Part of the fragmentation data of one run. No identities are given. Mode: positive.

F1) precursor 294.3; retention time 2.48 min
# Dominant (over 33%)
196.7 / 202.1 / 221.6 / 294.3
# Intermediate (8 to 33%)
73.6 / 196.6 / 196.6 / 196.8 / 202.0 / 202.2
# Minor (up to 8%)
73.6 / 75.1 / 83.0 / 87.4 / 87.4 / 87.4 / 123.9 / 130.1 / 164.4 / 184.0 / 196.7 / 196.8 / 196.8 / 221.6 / 222.0 / 231.5 / 238.1 / 248.8 / 250.5 / 268.8 / 274.1 / 276.5 / 281.0 / 294.2

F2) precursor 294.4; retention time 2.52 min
# Dominant (over 33%)
202.1 / 221.6 / 294.3
# Intermediate (8 to 33%)
196.6 / 196.7 / 196.8 / 202.0 / 202.2
# Minor (up to 8%)
83.0 / 87.4 / 93.6 / 94.2 / 104.1 / 146.4 / 149.1 / 174.1 / 199.0 / 223.5

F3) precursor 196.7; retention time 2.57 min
# Dominant (over 33%)
55.4 / 73.6 / 196.6 / 196.7 / 196.8
# Intermediate (8 to 33%)
54.0 / 73.6 / 83.0 / 87.4 / 87.4 / 136.1 / 137.7 / 184.0 / 196.6 / 196.6 / 196.7 / 196.8
# Minor (up to 8%)
84.2 / 85.7 / 88.6 / 103.4 / 124.2

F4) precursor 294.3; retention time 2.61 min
# Dominant (over 33%)
196.7 / 202.1 / 221.6 / 294.3
# Intermediate (8 to 33%)
73.6 / 196.6 / 196.6 / 196.8 / 202.0 / 202.1 / 202.2
# Minor (up to 8%)
74.4 / 83.0 / 87.4 / 87.4 / 87.4 / 87.4 / 103.1 / 121.3 / 140.8 / 152.5 / 183.9 / 196.6 / 196.7 / 202.0 / 202.3 / 248.2 / 257.9 / 267.2 / 294.3 / 294.4

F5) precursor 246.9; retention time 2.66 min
# Dominant (over 33%)
202.1 / 221.6
# Intermediate (8 to 33%)
73.6 / 196.6 / 196.7 / 196.8 / 202.0 / 202.2
# Minor (up to 8%)
66.5 / 69.9 / 73.6 / 83.0 / 87.4 / 87.4 / 87.4 / 103.8 / 107.6 / 111.9 / 120.1 / 133.8 / 181.0 / 184.0 / 189.3 / 195.3 / 196.6 / 196.7 / 196.8 / 196.8 / 196.8 / 202.0 / 202.2 / 233.8

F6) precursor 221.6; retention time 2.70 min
# Dominant (over 33%)
196.7 / 202.1 / 221.6
# Intermediate (8 to 33%)
73.6 / 196.6 / 196.6 / 196.8 / 202.0 / 202.2
# Minor (up to 8%)
58.0 / 64.0 / 67.0 / 69.0 / 73.6 / 73.6 / 83.0 / 87.4 / 87.4 / 147.7 / 183.8 / 183.9 / 184.0 / 191.1 / 191.5 / 196.2 / 196.6 / 196.7 / 196.7 / 202.5 / 221.7

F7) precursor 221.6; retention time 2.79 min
# Dominant (over 33%)
196.7 / 202.1 / 221.6
# Intermediate (8 to 33%)
73.6 / 87.4 / 196.6 / 196.8
# Minor (up to 8%)
58.9 / 83.0 / 90.9 / 91.9 / 140.8 / 184.0 / 202.5

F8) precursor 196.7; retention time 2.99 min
# Dominant (over 33%)
55.4 / 73.6 / 196.7 / 196.8
# Intermediate (8 to 33%)
54.0 / 73.6 / 73.6 / 83.0 / 87.4 / 196.6 / 196.6 / 196.7
# Minor (up to 8%)
52.0 / 56.1 / 87.4 / 87.4 / 102.9 / 104.8 / 117.6 / 132.5 / 194.2 / 196.6

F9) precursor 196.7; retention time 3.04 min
# Dominant (over 33%)
55.4 / 73.6 / 196.7
# Intermediate (8 to 33%)
72.4 / 83.0 / 87.4 / 183.9 / 196.6 / 196.8
# Minor (up to 8%)
53.0 / 58.4 / 67.3 / 86.8

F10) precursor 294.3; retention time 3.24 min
# Dominant (over 33%)
202.1 / 221.6 / 294.3
# Intermediate (8 to 33%)
73.6 / 196.6 / 196.7 / 196.8 / 202.2
# Minor (up to 8%)
78.2 / 83.0 / 84.0 / 87.4 / 98.4 / 111.2 / 121.0 / 184.0 / 218.2

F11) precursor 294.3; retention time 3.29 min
# Dominant (over 33%)
202.1 / 221.6 / 294.3
# Intermediate (8 to 33%)
196.6 / 196.7 / 196.8 / 202.0 / 202.2
# Minor (up to 8%)
76.5 / 83.0 / 87.4 / 87.4 / 87.4 / 96.2 / 97.7 / 99.3 / 124.3 / 134.0 / 138.0 / 140.7 / 171.0 / 182.6 / 183.8 / 184.1 / 196.6 / 196.7 / 196.8 / 197.2 / 202.0 / 221.7 / 241.5 / 247.0

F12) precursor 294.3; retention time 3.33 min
# Dominant (over 33%)
202.1 / 221.6 / 294.3
# Intermediate (8 to 33%)
196.6 / 196.7 / 196.8
# Minor (up to 8%)
76.9 / 83.0 / 87.4 / 87.4 / 88.0 / 90.1 / 183.8 / 221.6 / 223.1 / 249.4

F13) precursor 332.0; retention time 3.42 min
# Dominant (over 33%)
196.7 / 202.1 / 221.6 / 294.3
# Intermediate (8 to 33%)
196.6 / 196.6 / 196.8 / 202.0 / 202.2 / 332.0
# Minor (up to 8%)
83.0 / 87.4 / 87.4 / 87.4 / 111.3 / 142.0 / 161.4 / 168.6 / 184.0 / 196.5 / 196.6 / 196.6 / 196.7 / 196.7 / 226.8 / 267.3 / 276.8 / 293.1 / 294.4 / 304.0 / 312.1

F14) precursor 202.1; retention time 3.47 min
# Dominant (over 33%)
196.7 / 202.1
# Intermediate (8 to 33%)
55.4 / 73.6 / 83.0 / 87.4 / 196.6 / 196.8
# Minor (up to 8%)
59.9 / 85.2 / 92.4 / 101.7 / 108.1 / 119.2 / 138.0 / 157.9 / 183.8

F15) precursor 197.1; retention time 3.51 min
# Dominant (over 33%)
55.4 / 73.6 / 169.1 / 196.8
# Intermediate (8 to 33%)
70.1 / 72.1 / 83.0 / 87.4 / 98.0 / 109.2 / 124.1 / 141.1 / 147.7 / 169.9 / 193.9 / 196.8

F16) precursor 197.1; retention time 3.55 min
# Dominant (over 33%)
55.4 / 169.1
# Intermediate (8 to 33%)
61.4 / 73.6 / 73.6 / 73.6 / 80.7 / 80.7 / 83.0 / 87.4 / 87.4 / 124.1 / 141.1 / 196.7 / 196.8
# Minor (up to 8%)
54.0 / 64.0 / 87.4 / 100.1 / 103.9 / 104.9 / 135.4 / 138.9 / 153.2

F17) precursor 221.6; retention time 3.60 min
# Dominant (over 33%)
202.1 / 221.6
# Intermediate (8 to 33%)
73.6 / 196.6 / 196.7 / 196.8 / 202.0 / 202.2
# Minor (up to 8%)
60.1 / 68.9 / 73.6 / 75.1 / 83.0 / 87.4 / 87.4 / 87.4 / 89.8 / 90.2 / 135.1 / 140.6 / 184.0 / 194.2 / 196.6 / 196.7 / 196.7 / 202.1 / 221.7 / 221.7

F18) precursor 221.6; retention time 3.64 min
# Dominant (over 33%)
196.7 / 202.1 / 221.7
# Intermediate (8 to 33%)
73.6 / 73.6 / 196.6 / 196.6 / 196.8 / 202.0 / 202.2
# Minor (up to 8%)
53.3 / 67.0 / 73.6 / 83.0 / 85.9 / 87.4 / 87.4 / 87.4 / 90.1 / 103.7 / 104.3 / 120.1 / 166.0 / 183.6 / 196.7 / 200.9 / 202.2

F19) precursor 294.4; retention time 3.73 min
# Dominant (over 33%)
202.1 / 221.6 / 294.4
# Intermediate (8 to 33%)
73.6 / 196.6 / 196.7 / 196.8 / 202.0 / 202.2
# Minor (up to 8%)
73.6 / 73.6 / 83.0 / 87.4 / 87.4 / 87.4 / 87.4 / 107.8 / 110.4 / 119.7 / 161.8 / 172.1 / 183.8 / 184.0 / 188.9 / 195.5 / 196.6 / 196.7 / 196.8 / 202.2 / 218.2 / 219.2 / 221.7

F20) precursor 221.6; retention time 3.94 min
# Dominant (over 33%)
196.7 / 202.1 / 221.6
# Intermediate (8 to 33%)
73.6 / 87.4 / 196.6 / 196.8 / 202.0 / 202.2
# Minor (up to 8%)
83.0 / 113.9 / 157.3 / 166.7 / 177.2 / 184.0 / 185.9 / 200.9 / 217.1 / 217.3

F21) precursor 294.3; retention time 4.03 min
# Dominant (over 33%)
202.1 / 221.7 / 294.3
# Intermediate (8 to 33%)
73.6 / 87.4 / 196.6 / 196.7 / 196.8 / 202.0
# Minor (up to 8%)
83.0 / 88.9 / 90.2 / 109.9 / 127.4 / 129.0 / 130.1 / 184.0 / 249.4

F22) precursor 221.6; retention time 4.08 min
# Dominant (over 33%)
196.7 / 202.1 / 221.7
# Intermediate (8 to 33%)
73.6 / 87.4 / 196.6 / 196.8 / 202.0 / 202.2
# Minor (up to 8%)
78.9 / 83.0 / 96.0 / 114.0 / 131.9 / 140.9 / 184.0 / 209.6

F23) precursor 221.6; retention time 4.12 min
# Dominant (over 33%)
196.7 / 202.1 / 221.6
# Intermediate (8 to 33%)
73.6 / 196.6 / 196.8 / 202.0
# Minor (up to 8%)
80.0 / 82.0 / 83.0 / 87.1 / 87.4 / 102.5 / 106.2 / 140.8 / 142.1 / 184.0 / 186.2

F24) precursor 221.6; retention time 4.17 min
# Dominant (over 33%)
196.7 / 202.1 / 221.6
# Intermediate (8 to 33%)
73.6 / 196.6 / 196.8 / 202.0 / 202.2
# Minor (up to 8%)
53.3 / 78.1 / 83.0 / 87.4 / 87.4 / 100.9 / 101.7 / 115.8 / 121.0 / 127.4 / 134.6 / 196.6 / 196.6 / 196.7 / 196.7 / 196.8 / 202.1 / 202.5

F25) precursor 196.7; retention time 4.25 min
# Dominant (over 33%)
55.4 / 73.6 / 196.6 / 196.7 / 196.8
# Intermediate (8 to 33%)
73.6 / 73.6 / 73.8 / 83.0 / 87.4 / 87.4 / 87.4 / 87.4 / 140.9 / 146.3 / 168.5 / 169.1 / 184.0 / 184.0 / 196.6 / 196.7
# Minor (up to 8%)
54.9 / 119.4 / 126.9

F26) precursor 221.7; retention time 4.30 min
# Dominant (over 33%)
196.7 / 202.1 / 221.7
# Intermediate (8 to 33%)
73.6 / 73.6 / 73.6 / 196.6 / 196.8 / 202.0 / 202.1 / 202.2
# Minor (up to 8%)
53.2 / 64.0 / 73.6 / 83.0 / 87.4 / 87.4 / 87.4 / 90.2 / 92.9 / 106.9 / 151.9 / 183.2 / 183.8 / 196.6 / 196.7 / 196.7 / 202.5 / 207.0

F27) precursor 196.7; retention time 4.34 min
# Dominant (over 33%)
55.4 / 73.6 / 196.7 / 196.8
# Intermediate (8 to 33%)
73.6 / 83.0 / 87.4 / 87.4 / 87.4 / 87.4 / 109.1 / 114.4 / 117.1 / 172.9 / 184.0 / 196.6 / 196.6 / 196.7
# Minor (up to 8%)
57.0 / 66.1 / 76.9 / 79.4 / 104.1 / 118.0 / 127.9 / 158.6 / 174.6 / 183.3

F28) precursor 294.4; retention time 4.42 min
# Dominant (over 33%)
196.7 / 202.1 / 221.7 / 294.3
# Intermediate (8 to 33%)
73.6 / 87.4 / 196.6 / 196.8
# Minor (up to 8%)
78.0 / 83.0 / 105.1 / 106.9 / 113.6 / 116.5 / 229.6 / 255.2 / 266.1

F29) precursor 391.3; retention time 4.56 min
# Dominant (over 33%)
196.7 / 202.1 / 221.7 / 294.3
# Intermediate (8 to 33%)
149.0 / 196.6 / 196.8 / 202.0 / 202.2 / 332.0
# Minor (up to 8%)
107.2 / 145.5 / 147.4 / 167.0 / 183.8 / 184.0 / 196.6 / 196.7 / 196.7 / 196.8 / 202.5 / 221.6 / 221.6 / 245.4 / 276.8 / 294.3 / 294.4 / 312.1 / 359.6 / 360.1 / 360.5 / 363.9

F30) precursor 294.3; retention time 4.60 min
# Dominant (over 33%)
202.1 / 221.6 / 294.3
# Intermediate (8 to 33%)
73.6 / 196.6 / 196.6 / 196.7 / 196.8 / 202.0 / 202.2 / 294.3
# Minor (up to 8%)
73.6 / 83.0 / 84.2 / 87.4 / 87.4 / 87.4 / 90.2 / 127.6 / 168.7 / 184.0 / 184.0 / 185.2 / 196.7 / 202.1 / 202.1 / 221.7 / 234.4 / 240.2 / 241.8

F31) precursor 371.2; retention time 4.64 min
# Dominant (over 33%)
196.7 / 202.1 / 221.7 / 294.4
# Intermediate (8 to 33%)
196.6 / 196.6 / 196.8 / 202.0 / 202.2 / 294.3 / 294.4 / 332.0
# Minor (up to 8%)
90.1 / 124.8 / 133.1 / 142.8 / 164.1 / 184.0 / 196.6 / 196.7 / 196.7 / 196.8 / 217.9 / 219.1 / 221.6 / 221.8 / 294.2 / 294.4 / 312.1 / 327.2 / 335.8 / 360.5 / 365.3

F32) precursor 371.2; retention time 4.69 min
# Dominant (over 33%)
196.7 / 202.1 / 221.7 / 294.3
# Intermediate (8 to 33%)
196.6 / 196.6 / 196.8 / 202.0 / 202.2 / 332.0
# Minor (up to 8%)
95.9 / 99.7 / 112.2 / 129.3 / 179.6 / 184.0 / 184.0 / 196.6 / 196.7 / 196.7 / 201.0 / 201.9 / 202.5 / 221.6 / 221.7 / 236.8 / 241.4 / 247.2 / 248.0 / 283.2 / 312.1 / 327.2 / 359.9 / 360.5 / 360.7 / 363.9

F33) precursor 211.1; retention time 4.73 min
# Dominant (over 33%)
183.1 / 202.1
# Intermediate (8 to 33%)
70.1 / 73.6 / 86.1 / 138.1 / 155.2 / 166.1 / 196.6 / 196.7 / 196.8 / 202.0 / 202.2
# Minor (up to 8%)
60.6 / 72.3 / 73.6 / 79.7 / 83.0 / 87.4 / 87.4 / 87.4 / 88.1 / 89.8 / 140.9 / 162.5 / 184.0 / 196.6 / 196.7 / 196.7 / 202.1 / 202.1 / 202.3 / 207.1 / 211.1

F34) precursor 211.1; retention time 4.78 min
# Dominant (over 33%)
183.1
# Intermediate (8 to 33%)
70.1 / 86.1 / 138.1 / 155.2 / 196.7 / 202.1
# Minor (up to 8%)
73.6 / 83.0 / 87.4 / 166.1 / 196.6 / 196.6 / 196.7 / 196.8 / 202.0 / 202.2

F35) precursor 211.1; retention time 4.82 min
# Dominant (over 33%)
184.2 / 196.7 / 202.1
# Intermediate (8 to 33%)
73.6 / 73.6 / 83.0 / 87.4 / 87.4 / 139.1 / 156.2 / 196.6 / 196.6 / 196.7 / 196.8 / 202.0 / 202.1 / 202.2
# Minor (up to 8%)
64.9 / 67.8 / 70.1 / 70.9 / 81.7 / 86.1 / 87.4 / 88.3 / 103.6 / 125.2 / 133.6 / 141.1 / 142.9 / 144.0 / 151.0 / 169.5 / 183.2 / 184.0 / 196.9

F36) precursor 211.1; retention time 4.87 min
# Dominant (over 33%)
184.2 / 196.7 / 202.1
# Intermediate (8 to 33%)
73.6 / 73.6 / 83.0 / 87.4 / 139.1 / 156.2 / 196.6 / 196.6 / 196.7 / 196.8 / 202.0 / 202.1 / 202.2
# Minor (up to 8%)
50.2 / 51.0 / 58.3 / 70.0 / 70.1 / 84.2 / 86.1 / 87.1 / 87.4 / 88.1 / 90.2 / 90.7 / 118.9 / 136.4 / 138.0 / 163.4 / 183.8 / 196.6 / 201.9 / 202.1

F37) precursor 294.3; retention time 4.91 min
# Dominant (over 33%)
196.7 / 202.1 / 221.7 / 294.3
# Intermediate (8 to 33%)
196.6 / 196.6 / 196.8 / 202.0 / 202.2 / 294.3
# Minor (up to 8%)
70.4 / 72.8 / 83.0 / 87.4 / 87.4 / 91.2 / 143.4 / 143.8 / 184.0 / 196.6 / 196.7 / 196.7 / 201.9 / 205.0 / 249.1 / 262.5

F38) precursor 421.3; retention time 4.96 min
# Dominant (over 33%)
202.1 / 211.1 / 221.6
# Intermediate (8 to 33%)
196.7 / 202.0 / 202.2 / 294.3 / 332.0
# Minor (up to 8%)
196.6 / 196.6 / 196.7 / 196.8 / 202.1 / 202.1 / 202.2 / 221.6 / 294.3 / 294.4 / 312.1 / 359.5

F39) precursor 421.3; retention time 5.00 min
# Dominant (over 33%)
211.1 / 221.6
# Intermediate (8 to 33%)
196.7 / 202.0 / 202.1 / 294.3 / 332.0
# Minor (up to 8%)
196.8 / 202.2

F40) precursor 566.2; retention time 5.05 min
# Dominant (over 33%)
196.7 / 202.1 / 221.6 / 294.3 / 520.2
# Intermediate (8 to 33%)
196.6 / 196.6 / 196.8 / 202.0 / 202.2 / 332.0 / 538.2
# Minor (up to 8%)
163.9 / 165.1 / 183.3 / 184.0 / 196.6 / 196.6 / 196.7 / 202.1 / 203.5 / 210.3 / 221.6 / 221.7 / 294.2 / 294.4 / 360.1 / 360.5 / 360.7 / 363.9 / 448.2 / 551.3 / 561.9 / 563.1 / 563.5 / 563.9

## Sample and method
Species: Actinomycetes
Title: T ISH SEVEN STRAIN MODELLING
Accession: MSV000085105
